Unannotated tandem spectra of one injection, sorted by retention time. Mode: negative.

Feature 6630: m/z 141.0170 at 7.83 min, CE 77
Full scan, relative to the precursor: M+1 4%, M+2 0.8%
#mz,Rel. Int. [%]
59.0139,100

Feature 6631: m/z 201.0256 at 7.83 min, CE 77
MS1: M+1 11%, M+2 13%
#mz,Rel. Int. [%]
59.0139,100
157.0356,6
201.0261,5

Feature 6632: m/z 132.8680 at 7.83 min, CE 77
#mz,Rel. Int. [%]
132.8681,100
83.7926,4
43.1533,3
65.2760,3
80.4124,3
123.0939,3

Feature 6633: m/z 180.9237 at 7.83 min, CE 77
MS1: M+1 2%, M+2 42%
#mz,Rel. Int. [%]
83.0251,100
112.9225,14
180.9240,14

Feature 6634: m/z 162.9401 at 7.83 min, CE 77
#mz,Rel. Int. [%]
61.9885,100
71.7715,22
41.4835,21
112.8668,21
76.8493,20
46.2847,19
88.5702,19

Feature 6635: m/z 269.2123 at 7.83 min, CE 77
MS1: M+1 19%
#mz,Rel. Int. [%]
269.2126,100
52.1485,27
67.1107,26
75.7872,26
165.3716,25
156.0541,25
172.4315,24
54.4251,23

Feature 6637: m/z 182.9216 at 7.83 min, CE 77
#mz,Rel. Int. [%]
83.0252,100
182.9229,18
104.6131,16
95.5493,16
70.2219,15
50.7947,14
109.2057,13
41.8076,13

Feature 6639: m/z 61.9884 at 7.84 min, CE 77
#mz,Rel. Int. [%]
61.9885,100
45.9935,6

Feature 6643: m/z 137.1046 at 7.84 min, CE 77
#mz,Rel. Int. [%]
137.1048,100
75.8935,16
75.9656,15

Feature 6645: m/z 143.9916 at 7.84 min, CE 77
#mz,Rel. Int. [%]
61.9884,100
44.9996,16
91.0667,15
46.0203,15

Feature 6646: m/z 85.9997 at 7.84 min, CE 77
#mz,Rel. Int. [%]
40.0067,100
85.9999,83
44.3293,48
66.8196,47
52.4588,40
73.1242,40
60.4121,36

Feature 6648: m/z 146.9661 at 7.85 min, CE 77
#mz,Rel. Int. [%]
61.9885,100

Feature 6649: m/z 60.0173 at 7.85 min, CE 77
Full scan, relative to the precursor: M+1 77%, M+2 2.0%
#mz,Rel. Int. [%]
60.0173,100
59.0140,1

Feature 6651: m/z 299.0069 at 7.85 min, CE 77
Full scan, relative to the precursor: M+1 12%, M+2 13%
#mz,Rel. Int. [%]
59.0139,100
217.0040,87
174.9926,31
130.0091,26
140.1504,24

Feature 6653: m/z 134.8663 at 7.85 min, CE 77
#mz,Rel. Int. [%]
134.8657,100
40.9763,3
48.2222,3

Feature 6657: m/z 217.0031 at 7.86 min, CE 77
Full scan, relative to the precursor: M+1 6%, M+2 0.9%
#mz,Rel. Int. [%]
59.0139,100
174.9927,32
217.0032,13

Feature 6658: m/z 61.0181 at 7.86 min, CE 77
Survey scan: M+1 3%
#mz,Rel. Int. [%]
61.0181,100

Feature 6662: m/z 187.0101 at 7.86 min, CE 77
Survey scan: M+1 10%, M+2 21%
#mz,Rel. Int. [%]
59.0139,100
44.9983,98
159.0165,57
111.8585,41
54.9518,39

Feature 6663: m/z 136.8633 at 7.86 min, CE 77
#mz,Rel. Int. [%]
136.8631,100
137.1046,40

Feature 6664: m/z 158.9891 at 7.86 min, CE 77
#mz,Rel. Int. [%]
59.0141,100
116.9286,52
99.9264,41
152.0925,33

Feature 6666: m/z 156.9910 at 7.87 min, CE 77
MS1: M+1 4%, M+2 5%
#mz,Rel. Int. [%]
59.0139,100

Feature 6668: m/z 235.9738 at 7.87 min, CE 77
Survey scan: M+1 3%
#mz,Rel. Int. [%]
59.0139,100
100.8853,5
133.8900,5
158.1225,4

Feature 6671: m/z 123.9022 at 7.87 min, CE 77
#mz,Rel. Int. [%]
123.9022,100
70.5630,7
101.8257,7

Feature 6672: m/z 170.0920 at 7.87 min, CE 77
#mz,Rel. Int. [%]
62.1684,100
66.0826,76
40.0503,72
89.1653,67
46.1608,65
120.5811,64
93.2146,63
160.6096,61
115.1502,57

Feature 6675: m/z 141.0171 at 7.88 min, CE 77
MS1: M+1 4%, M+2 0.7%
#mz,Rel. Int. [%]
59.0139,100

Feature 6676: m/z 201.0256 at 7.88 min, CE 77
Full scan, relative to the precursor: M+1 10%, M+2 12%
#mz,Rel. Int. [%]
59.0139,100
201.0258,6
157.0360,5

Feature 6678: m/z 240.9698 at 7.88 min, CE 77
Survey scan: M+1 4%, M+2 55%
#mz,Rel. Int. [%]
59.0139,100
64.5906,14
82.8510,13
210.1411,12
65.1084,12
63.0943,12

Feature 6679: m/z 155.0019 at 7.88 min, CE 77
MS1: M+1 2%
#mz,Rel. Int. [%]
56.2175,100
92.9381,88
45.7576,79

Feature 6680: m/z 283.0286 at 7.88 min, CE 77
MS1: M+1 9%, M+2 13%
#mz,Rel. Int. [%]
59.0141,100
201.0267,69
83.9209,30
94.9961,24

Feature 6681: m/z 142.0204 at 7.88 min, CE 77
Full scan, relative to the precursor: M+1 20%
#mz,Rel. Int. [%]
59.0139,100
60.0173,75
80.9872,15
45.9620,10

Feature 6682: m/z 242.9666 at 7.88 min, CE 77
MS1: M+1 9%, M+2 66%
#mz,Rel. Int. [%]
59.0138,100
120.0443,23
71.3407,21
152.9471,20
135.2253,20
93.6249,20

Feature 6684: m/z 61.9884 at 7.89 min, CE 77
#mz,Rel. Int. [%]
61.9885,100
45.9935,7

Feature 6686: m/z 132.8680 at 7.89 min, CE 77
#mz,Rel. Int. [%]
132.8681,100
64.9882,3
129.8991,2

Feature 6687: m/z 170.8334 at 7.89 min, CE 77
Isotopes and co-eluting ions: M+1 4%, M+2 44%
#mz,Rel. Int. [%]
170.8334,100
116.0557,5
86.3786,5
50.2165,5
86.9247,5

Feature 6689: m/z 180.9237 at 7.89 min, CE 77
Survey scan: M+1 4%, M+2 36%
#mz,Rel. Int. [%]
83.0254,100
112.8995,34
180.9236,33
42.0345,31

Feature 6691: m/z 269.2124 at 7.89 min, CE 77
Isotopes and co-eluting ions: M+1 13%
#mz,Rel. Int. [%]
269.2128,100
84.4148,25
148.7611,24
67.4447,22

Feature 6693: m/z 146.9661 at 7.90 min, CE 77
#mz,Rel. Int. [%]
61.9884,100

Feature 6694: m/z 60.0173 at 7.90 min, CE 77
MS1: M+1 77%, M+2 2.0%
#mz,Rel. Int. [%]
60.0173,100

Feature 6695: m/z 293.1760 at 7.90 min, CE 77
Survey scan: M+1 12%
#mz,Rel. Int. [%]
221.1548,100
236.1065,65
220.1471,62
258.7316,10
58.0700,10
105.0985,9

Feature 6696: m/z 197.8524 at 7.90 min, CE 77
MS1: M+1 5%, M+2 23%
#mz,Rel. Int. [%]
61.9885,100
45.9936,6
145.3211,4

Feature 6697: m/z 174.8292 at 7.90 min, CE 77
#mz,Rel. Int. [%]
174.8285,100
59.0139,9
85.6584,7
57.9837,7
66.2079,6
42.1140,6

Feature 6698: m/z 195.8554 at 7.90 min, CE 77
#mz,Rel. Int. [%]
61.9884,100
165.0921,5
98.2512,4

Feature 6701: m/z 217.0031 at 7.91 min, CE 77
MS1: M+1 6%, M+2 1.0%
#mz,Rel. Int. [%]
59.0139,100
174.9926,32
217.0029,12

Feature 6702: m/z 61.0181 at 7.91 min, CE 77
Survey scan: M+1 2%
#mz,Rel. Int. [%]
61.0181,100
47.0187,1

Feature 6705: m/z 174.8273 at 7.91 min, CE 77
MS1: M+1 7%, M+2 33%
#mz,Rel. Int. [%]
174.8289,100
95.0191,6
59.0140,5
41.9760,5

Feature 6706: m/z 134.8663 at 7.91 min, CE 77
#mz,Rel. Int. [%]
134.8656,100
45.3048,3
40.0014,2

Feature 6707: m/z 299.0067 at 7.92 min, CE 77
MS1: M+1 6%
#mz,Rel. Int. [%]
59.0140,100
217.0028,69
117.5572,31
120.3624,30
123.7009,27

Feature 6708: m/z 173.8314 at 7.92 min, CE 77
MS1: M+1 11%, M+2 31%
#mz,Rel. Int. [%]
173.8313,100
54.0221,31
122.9157,28
69.8833,27
83.0099,27
131.0194,27
45.9365,27
50.0091,27
120.0356,26
140.9756,25
92.9900,25
53.8928,25
128.0694,25
169.1544,25

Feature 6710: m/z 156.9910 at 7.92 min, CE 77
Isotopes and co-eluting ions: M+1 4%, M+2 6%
#mz,Rel. Int. [%]
59.0139,100

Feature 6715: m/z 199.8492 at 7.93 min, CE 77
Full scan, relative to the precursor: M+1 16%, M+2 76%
#mz,Rel. Int. [%]
61.9885,100
45.9937,5
47.8417,4
62.8018,4
142.4283,4
120.5309,4

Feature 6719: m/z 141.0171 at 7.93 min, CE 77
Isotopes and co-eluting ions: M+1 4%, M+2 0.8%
#mz,Rel. Int. [%]
59.0139,100

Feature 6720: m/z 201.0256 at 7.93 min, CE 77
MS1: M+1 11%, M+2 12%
#mz,Rel. Int. [%]
59.0139,100
157.0359,6

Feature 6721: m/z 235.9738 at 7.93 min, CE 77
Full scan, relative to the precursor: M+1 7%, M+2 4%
#mz,Rel. Int. [%]
59.0139,100
163.4302,6
211.6026,5
87.8611,4

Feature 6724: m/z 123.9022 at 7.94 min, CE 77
#mz,Rel. Int. [%]
123.9023,100
63.2559,12
63.5731,11
106.8028,10
42.4479,10
42.5014,10
87.0338,10
43.9633,9
43.3940,9

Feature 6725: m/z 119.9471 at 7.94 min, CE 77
#mz,Rel. Int. [%]
61.9884,100
61.4297,8
58.5208,7

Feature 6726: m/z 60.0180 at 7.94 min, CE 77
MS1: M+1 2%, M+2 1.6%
#mz,Rel. Int. [%]
60.0173,100
59.0139,1

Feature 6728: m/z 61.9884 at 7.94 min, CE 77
#mz,Rel. Int. [%]
61.9884,100
45.9935,6

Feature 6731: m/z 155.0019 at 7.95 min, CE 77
#mz,Rel. Int. [%]
105.5755,100
58.2322,98
105.0948,96
72.4009,93
45.3466,83
50.4226,82

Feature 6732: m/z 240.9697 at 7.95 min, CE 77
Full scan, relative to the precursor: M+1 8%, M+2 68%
#mz,Rel. Int. [%]
59.0140,100
103.4620,19
225.8759,19
105.7872,19
58.4910,18
96.5327,17

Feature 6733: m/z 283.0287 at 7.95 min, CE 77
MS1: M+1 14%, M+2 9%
#mz,Rel. Int. [%]
59.0140,100
201.0261,50
97.8565,34
195.8105,30
268.9654,26
219.0936,26

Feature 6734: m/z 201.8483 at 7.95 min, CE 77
#mz,Rel. Int. [%]
59.0139,100
61.9884,48
60.0173,10
158.0379,5

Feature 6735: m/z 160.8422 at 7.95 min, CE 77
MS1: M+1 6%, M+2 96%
#mz,Rel. Int. [%]
160.8433,100
41.0740,34
56.6505,27

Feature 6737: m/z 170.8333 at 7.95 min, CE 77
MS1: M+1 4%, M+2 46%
#mz,Rel. Int. [%]
170.8335,100
88.9625,1
119.0819,1

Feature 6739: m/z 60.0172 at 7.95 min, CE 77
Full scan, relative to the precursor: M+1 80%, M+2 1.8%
#mz,Rel. Int. [%]
60.0173,100

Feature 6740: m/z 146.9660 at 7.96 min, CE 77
#mz,Rel. Int. [%]
61.9885,100
45.9935,4

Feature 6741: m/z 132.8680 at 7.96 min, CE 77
#mz,Rel. Int. [%]
132.8681,100
103.1608,3
55.9047,2

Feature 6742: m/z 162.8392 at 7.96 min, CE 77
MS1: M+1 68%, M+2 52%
#mz,Rel. Int. [%]
162.8395,100
61.9886,85
93.2563,44
72.8093,43
85.5457,43

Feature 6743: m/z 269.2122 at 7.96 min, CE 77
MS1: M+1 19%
#mz,Rel. Int. [%]
269.2122,100
81.9066,35
149.6588,33
51.4033,33
51.8059,32

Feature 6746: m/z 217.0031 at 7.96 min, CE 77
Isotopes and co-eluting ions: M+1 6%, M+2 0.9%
#mz,Rel. Int. [%]
59.0139,100
174.9926,31
217.0033,14

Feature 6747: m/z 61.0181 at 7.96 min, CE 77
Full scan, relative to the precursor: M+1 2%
#mz,Rel. Int. [%]
61.0181,100
50.9166,1

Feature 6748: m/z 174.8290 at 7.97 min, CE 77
#mz,Rel. Int. [%]
174.8287,100
59.0141,7
71.0239,5
70.9646,4

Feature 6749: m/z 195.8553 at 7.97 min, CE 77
#mz,Rel. Int. [%]
61.9885,100
45.9935,5
59.2338,4

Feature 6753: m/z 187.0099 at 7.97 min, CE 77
#mz,Rel. Int. [%]
59.0139,100
159.0152,57
179.5538,43
75.7144,41
110.1570,41
100.5276,40
101.3628,39
155.4873,35

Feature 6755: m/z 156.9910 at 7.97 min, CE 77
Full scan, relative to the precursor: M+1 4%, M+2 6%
#mz,Rel. Int. [%]
59.0139,100

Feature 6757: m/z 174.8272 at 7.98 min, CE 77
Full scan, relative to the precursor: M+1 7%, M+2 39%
#mz,Rel. Int. [%]
174.8286,100
59.0141,5
50.9330,3
102.8924,3

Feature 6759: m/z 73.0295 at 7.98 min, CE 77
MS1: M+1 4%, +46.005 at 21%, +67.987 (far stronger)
#mz,Rel. Int. [%]
73.0295,100
55.0923,9

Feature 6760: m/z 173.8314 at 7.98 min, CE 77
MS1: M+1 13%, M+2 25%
#mz,Rel. Int. [%]
173.8311,100
145.7554,27
109.4758,26
55.2527,24

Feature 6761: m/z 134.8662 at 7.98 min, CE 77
#mz,Rel. Int. [%]
134.8656,100
131.1616,3
54.9590,2

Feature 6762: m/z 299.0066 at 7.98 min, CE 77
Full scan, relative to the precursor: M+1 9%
#mz,Rel. Int. [%]
59.0139,100
174.9930,54
217.0030,53
111.0831,36
250.8564,31

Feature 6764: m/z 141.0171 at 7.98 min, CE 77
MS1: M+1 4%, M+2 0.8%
#mz,Rel. Int. [%]
59.0139,100

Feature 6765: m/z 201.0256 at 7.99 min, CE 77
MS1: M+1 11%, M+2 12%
#mz,Rel. Int. [%]
59.0139,100
157.0361,6
201.0250,5

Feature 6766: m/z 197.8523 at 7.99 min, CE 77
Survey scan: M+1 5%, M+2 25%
#mz,Rel. Int. [%]
61.9884,100
45.9936,5

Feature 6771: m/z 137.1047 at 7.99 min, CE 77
#mz,Rel. Int. [%]
137.1050,100
47.9463,17
104.0202,15

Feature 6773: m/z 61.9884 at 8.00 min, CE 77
#mz,Rel. Int. [%]
61.9885,100
45.9935,6

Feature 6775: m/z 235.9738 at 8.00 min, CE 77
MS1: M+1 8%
#mz,Rel. Int. [%]
59.0140,100
131.0472,6
141.7126,5
118.3584,5
53.1278,5

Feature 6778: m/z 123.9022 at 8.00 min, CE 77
#mz,Rel. Int. [%]
123.9023,100
48.5204,9
94.0301,9
47.4336,8
61.5004,8

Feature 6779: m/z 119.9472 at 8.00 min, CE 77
#mz,Rel. Int. [%]
61.9885,100
53.6096,9
95.3168,8
53.1641,8
57.1271,7
64.1295,7

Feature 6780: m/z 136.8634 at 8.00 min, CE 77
#mz,Rel. Int. [%]
136.8629,100
129.9117,7

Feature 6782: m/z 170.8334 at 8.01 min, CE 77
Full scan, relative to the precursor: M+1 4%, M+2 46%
#mz,Rel. Int. [%]
170.8335,100
88.8976,2
84.9279,2
54.9825,1

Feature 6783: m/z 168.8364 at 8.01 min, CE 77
#mz,Rel. Int. [%]
168.8365,100
94.8322,4
58.3919,4
158.9491,4
45.5799,4
53.2203,3

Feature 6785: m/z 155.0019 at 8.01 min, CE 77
#mz,Rel. Int. [%]
80.9854,100
76.3585,90
80.5951,82
91.5785,80
64.0344,72
54.8867,70
64.2264,69
104.0909,67

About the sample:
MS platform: Thermo Orbitrap Exploris 240
Run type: blank
Sample: material: Bacterial cells
Study: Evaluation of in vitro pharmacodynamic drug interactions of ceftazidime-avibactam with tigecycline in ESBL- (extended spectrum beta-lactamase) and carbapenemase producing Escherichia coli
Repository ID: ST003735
